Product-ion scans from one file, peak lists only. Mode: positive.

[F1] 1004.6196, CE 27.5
86.097 26
125.000 19
184.073 100
522.356 21

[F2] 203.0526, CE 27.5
57.993 1
101.009 1
112.118 1
138.034 1
193.157 1
203.053 100

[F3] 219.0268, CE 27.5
50.212 10
50.818 13
57.547 11
69.770 40
69.774 20
147.791 12
182.242 13
191.870 11
219.027 100

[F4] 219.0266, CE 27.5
72.081 83
86.097 100
219.027 98

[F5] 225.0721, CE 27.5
101.009 61
119.019 100
124.024 9
137.030 15
142.035 71
160.046 12
161.030 42
177.010 6
179.040 48
184.045 9

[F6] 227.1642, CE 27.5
93.071 34
95.050 100
97.065 27
99.081 24
100.113 29
107.086 28
121.101 26
133.101 30
153.091 29
227.163 65

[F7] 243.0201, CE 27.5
101.009 28
119.019 40
158.999 20
177.010 79
201.009 15
217.041 14
219.020 100
220.021 7
225.008 11
243.020 50

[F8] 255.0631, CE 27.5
58.041 11
101.009 13
118.987 12
119.019 20
124.146 12
142.035 16
156.975 28
168.170 14
255.063 100

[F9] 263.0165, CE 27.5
69.695 82
84.382 12
96.018 12
98.215 23
108.697 12
263.017 100

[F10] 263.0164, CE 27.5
79.067 8
114.862 7
119.019 9
143.019 23
161.030 26
173.030 8
175.993 7
204.842 8
248.235 7
263.017 100

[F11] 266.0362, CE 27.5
101.009 6
119.019 6
158.999 4
177.010 15
219.020 20
243.020 14
261.031 100

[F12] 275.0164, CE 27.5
81.035 17
155.018 17
173.030 21
194.121 18
214.209 17
239.171 17
275.018 100

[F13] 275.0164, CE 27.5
67.055 49
70.066 70
72.081 100
84.082 55
85.029 86
86.097 98
98.976 69
113.060 48
119.019 62
177.006 58

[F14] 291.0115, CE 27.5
70.066 68
85.029 100
86.097 79
93.071 54
119.019 60
127.039 53
149.060 81
158.118 70
245.080 65
291.011 64

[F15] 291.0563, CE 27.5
101.009 74
119.019 100
131.019 36
133.035 28
143.019 26
161.030 56
189.024 28
217.019 30
247.030 40
277.041 72

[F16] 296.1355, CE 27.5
164.093 100
296.135 26

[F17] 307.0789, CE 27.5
94.930 7
197.904 4
202.891 44
247.229 4
307.078 100

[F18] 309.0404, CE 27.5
54.956 1
56.005 2
60.017 2
84.912 2
96.992 2
104.072 2
112.896 2
148.165 2
204.889 4
309.040 100

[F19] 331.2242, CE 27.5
71.018 1
98.985 11
174.992 1
176.989 1
331.224 100

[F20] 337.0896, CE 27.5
101.943 3
177.136 2
224.203 2
337.085 100

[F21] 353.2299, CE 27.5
69.920 2
97.065 1
107.050 1
335.211 1
353.230 100

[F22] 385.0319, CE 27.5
119.019 5
177.010 13
219.020 23
243.020 11
261.031 100
262.032 4
283.000 5
385.032 20

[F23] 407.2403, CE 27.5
67.055 3
69.071 2
79.055 4
91.055 2
93.070 2
95.050 2
97.065 2
105.070 2
107.049 2
407.240 100

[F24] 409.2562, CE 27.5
67.055 1
79.055 1
95.086 1
97.065 1
105.071 1
119.086 1
170.118 1
295.152 1
349.168 1
409.256 100

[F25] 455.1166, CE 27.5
112.896 100
455.117 14

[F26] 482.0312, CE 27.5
139.915 100
140.068 6
381.080 39

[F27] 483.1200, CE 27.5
143.019 29
155.019 28
173.030 39
185.030 44
201.025 68
219.035 83
245.051 100
303.056 31
321.067 49
483.119 39

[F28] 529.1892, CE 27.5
136.062 100
268.104 33

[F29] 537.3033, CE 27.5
86.097 1
98.976 1
184.073 2
203.054 1
537.304 100

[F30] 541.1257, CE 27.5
119.019 20
143.019 22
155.019 17
161.030 23
173.030 23
185.030 44
189.025 21
197.030 17
245.051 100
275.061 15

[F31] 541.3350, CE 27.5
57.071 2
67.055 1
79.055 1
81.071 1
93.071 1
95.086 1
102.092 1
105.070 1
203.053 1
541.335 100

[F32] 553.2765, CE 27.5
70.977 2
95.086 1
98.976 1
109.101 1
217.057 1
317.179 1
319.943 1
545.942 1
553.278 100

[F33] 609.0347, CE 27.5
259.001 22
277.011 15
283.000 99
301.011 100
425.012 37
443.024 65
500.981 12
542.993 10
549.013 54
567.024 75

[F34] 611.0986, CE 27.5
166.951 4
176.935 5
268.946 44
268.982 100
381.080 8

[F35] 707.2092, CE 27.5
143.019 18
161.030 12
173.030 16
185.030 31
197.030 12
245.051 100
275.061 12
305.072 12
365.093 44
425.114 42

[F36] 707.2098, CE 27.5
143.019 19
161.030 12
173.030 14
185.029 29
197.030 12
245.051 100
275.061 13
305.072 11
365.100 66
425.114 37

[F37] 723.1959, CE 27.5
381.080 100

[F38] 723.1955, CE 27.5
381.079 100

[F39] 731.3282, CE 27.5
184.073 8
409.203 5
423.220 13
537.252 12
554.253 16
597.271 8
667.275 5
672.309 5
699.302 60
731.329 100

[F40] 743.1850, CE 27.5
143.019 16
155.019 14
161.030 12
173.030 18
185.030 33
197.030 12
245.051 100
365.093 29
401.070 39
425.114 36

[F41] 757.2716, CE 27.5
108.081 8
164.070 9
368.139 9
396.134 11
558.188 8
590.214 15
602.178 9
603.185 24
634.203 100
693.219 18

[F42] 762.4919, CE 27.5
60.082 6
86.097 28
125.000 19
184.074 100
712.455 9

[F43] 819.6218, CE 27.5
60.082 7
86.097 28
125.000 17
184.073 100
518.325 20

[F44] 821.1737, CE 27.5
94.930 6
112.896 5
114.893 10
136.940 49
148.940 16
166.951 20
214.894 5
256.983 5
381.079 40
419.035 100

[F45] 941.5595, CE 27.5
517.278 7
535.289 5
811.497 100
941.559 13

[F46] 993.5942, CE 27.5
86.097 25
125.000 17
184.073 100
518.325 26

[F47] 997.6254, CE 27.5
86.097 28
125.000 20
184.073 100
520.340 25

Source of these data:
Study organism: Canna indica
MS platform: Q Exactive
Project: Reference metabolome of Canna indica, several tissues, redundant spectra removed
